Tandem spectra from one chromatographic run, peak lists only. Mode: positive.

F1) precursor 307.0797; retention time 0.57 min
MZ 84.960, relInt 7
MZ 98.061, relInt 4
MZ 99.999, relInt 3
MZ 120.930, relInt 3
MZ 219.904, relInt 4
MZ 220.909, relInt 4
MZ 222.951, relInt 4
MZ 237.912, relInt 4
MZ 257.266, relInt 4
MZ 307.078, relInt 100

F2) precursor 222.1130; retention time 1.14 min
MZ 91.055, relInt 14
MZ 93.071, relInt 11
MZ 113.965, relInt 15
MZ 119.051, relInt 47
MZ 131.976, relInt 7
MZ 135.046, relInt 14
MZ 137.966, relInt 4
MZ 141.961, relInt 10
MZ 155.977, relInt 33
MZ 156.985, relInt 9
MZ 159.972, relInt 15
MZ 163.042, relInt 24
MZ 163.078, relInt 6
MZ 165.057, relInt 14
MZ 174.996, relInt 6
MZ 176.984, relInt 13
MZ 177.960, relInt 26
MZ 178.126, relInt 48
MZ 179.129, relInt 7
MZ 199.997, relInt 15
MZ 200.976, relInt 30
MZ 222.117, relInt 100

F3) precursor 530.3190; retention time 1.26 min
MZ 100.076, relInt 28
MZ 130.995, relInt 3
MZ 193.062, relInt 9
MZ 211.073, relInt 7
MZ 243.137, relInt 23
MZ 260.160, relInt 40
MZ 261.169, relInt 6
MZ 270.149, relInt 22
MZ 288.160, relInt 15
MZ 530.318, relInt 100

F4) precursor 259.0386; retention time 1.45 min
MZ 84.961, relInt 5
MZ 121.028, relInt 41
MZ 192.999, relInt 2
MZ 194.999, relInt 10
MZ 213.007, relInt 100
MZ 214.011, relInt 11
MZ 218.977, relInt 19
MZ 231.018, relInt 43
MZ 232.023, relInt 3
MZ 235.994, relInt 2
MZ 236.026, relInt 3
MZ 236.987, relInt 38
MZ 237.912, relInt 7
MZ 237.993, relInt 5

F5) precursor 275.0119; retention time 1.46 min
MZ 84.961, relInt 27
MZ 113.965, relInt 28
MZ 121.029, relInt 8
MZ 131.976, relInt 8
MZ 150.001, relInt 8
MZ 152.965, relInt 18
MZ 166.979, relInt 42
MZ 198.972, relInt 27
MZ 208.009, relInt 54
MZ 209.010, relInt 9
MZ 210.009, relInt 17
MZ 210.953, relInt 9
MZ 213.007, relInt 100
MZ 228.984, relInt 22
MZ 231.018, relInt 46
MZ 232.932, relInt 31
MZ 233.985, relInt 70
MZ 234.990, relInt 8
MZ 236.025, relInt 8
MZ 250.942, relInt 23
MZ 251.995, relInt 76
MZ 253.002, relInt 9

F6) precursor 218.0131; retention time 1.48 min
MZ 95.086, relInt 4
MZ 99.044, relInt 31
MZ 121.030, relInt 4
MZ 123.081, relInt 5
MZ 125.061, relInt 4
MZ 127.077, relInt 11
MZ 137.097, relInt 3
MZ 141.092, relInt 3
MZ 154.944, relInt 4
MZ 155.109, relInt 11
MZ 159.082, relInt 2
MZ 165.093, relInt 20
MZ 172.953, relInt 21
MZ 176.936, relInt 2
MZ 176.973, relInt 4
MZ 183.102, relInt 100
MZ 184.107, relInt 13
MZ 190.965, relInt 5
MZ 194.944, relInt 56
MZ 195.945, relInt 5
MZ 196.941, relInt 7
MZ 213.007, relInt 25

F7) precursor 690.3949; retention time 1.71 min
MZ 99.979, relInt 3
MZ 100.040, relInt 7
MZ 100.076, relInt 39
MZ 116.855, relInt 3
MZ 165.067, relInt 7
MZ 166.824, relInt 3
MZ 193.063, relInt 14
MZ 194.047, relInt 14
MZ 211.074, relInt 16
MZ 243.138, relInt 37
MZ 243.174, relInt 15
MZ 260.160, relInt 72
MZ 261.169, relInt 7
MZ 270.149, relInt 30
MZ 271.150, relInt 5
MZ 288.158, relInt 12
MZ 418.470, relInt 3
MZ 690.392, relInt 100

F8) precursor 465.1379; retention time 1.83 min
MZ 139.040, relInt 6
MZ 140.070, relInt 21
MZ 177.054, relInt 5
MZ 180.202, relInt 6
MZ 185.045, relInt 7
MZ 202.178, relInt 5
MZ 229.138, relInt 5
MZ 277.691, relInt 5
MZ 285.325, relInt 5
MZ 343.906, relInt 6
MZ 369.253, relInt 6
MZ 465.137, relInt 100

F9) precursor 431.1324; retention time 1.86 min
MZ 86.097, relInt 9
MZ 125.130, relInt 5
MZ 175.037, relInt 64
MZ 232.932, relInt 8
MZ 255.104, relInt 6
MZ 274.086, relInt 6
MZ 393.911, relInt 6
MZ 401.123, relInt 16
MZ 431.131, relInt 100

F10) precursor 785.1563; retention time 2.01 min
MZ 84.961, relInt 27
MZ 224.025, relInt 19
MZ 226.042, relInt 21
MZ 228.022, relInt 29
MZ 240.018, relInt 74
MZ 252.022, relInt 31
MZ 254.038, relInt 63
MZ 258.029, relInt 37
MZ 262.002, relInt 42
MZ 270.029, relInt 57
MZ 272.048, relInt 38
MZ 276.020, relInt 17
MZ 278.001, relInt 29
MZ 280.013, relInt 74
MZ 282.028, relInt 60
MZ 294.028, relInt 100
MZ 312.038, relInt 67
MZ 387.057, relInt 30
MZ 429.060, relInt 48
MZ 485.051, relInt 74
MZ 486.062, relInt 24
MZ 503.069, relInt 23

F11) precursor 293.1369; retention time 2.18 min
MZ 90.977, relInt 7
MZ 133.102, relInt 8
MZ 147.082, relInt 7
MZ 166.051, relInt 8
MZ 185.098, relInt 7
MZ 203.073, relInt 8
MZ 204.936, relInt 8
MZ 205.088, relInt 7
MZ 228.917, relInt 10
MZ 229.087, relInt 8
MZ 231.104, relInt 12
MZ 231.140, relInt 6
MZ 233.119, relInt 6
MZ 235.097, relInt 8
MZ 247.137, relInt 8
MZ 249.115, relInt 10
MZ 259.138, relInt 8
MZ 273.093, relInt 6
MZ 274.157, relInt 11
MZ 277.074, relInt 10
MZ 277.110, relInt 7
MZ 293.141, relInt 100

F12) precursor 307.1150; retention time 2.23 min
MZ 130.088, relInt 2
MZ 145.030, relInt 1
MZ 177.055, relInt 4
MZ 245.084, relInt 1
MZ 263.094, relInt 1
MZ 289.073, relInt 1
MZ 289.144, relInt 1
MZ 307.115, relInt 100

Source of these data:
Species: Zea mays
Instrument: Q-Exactive
Preparation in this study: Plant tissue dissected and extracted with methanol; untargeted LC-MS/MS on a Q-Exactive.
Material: corn plant tissue
Extract: methanol
Treatment: untreated control
Dataset: Corn-Bacillus Interaction V
Repository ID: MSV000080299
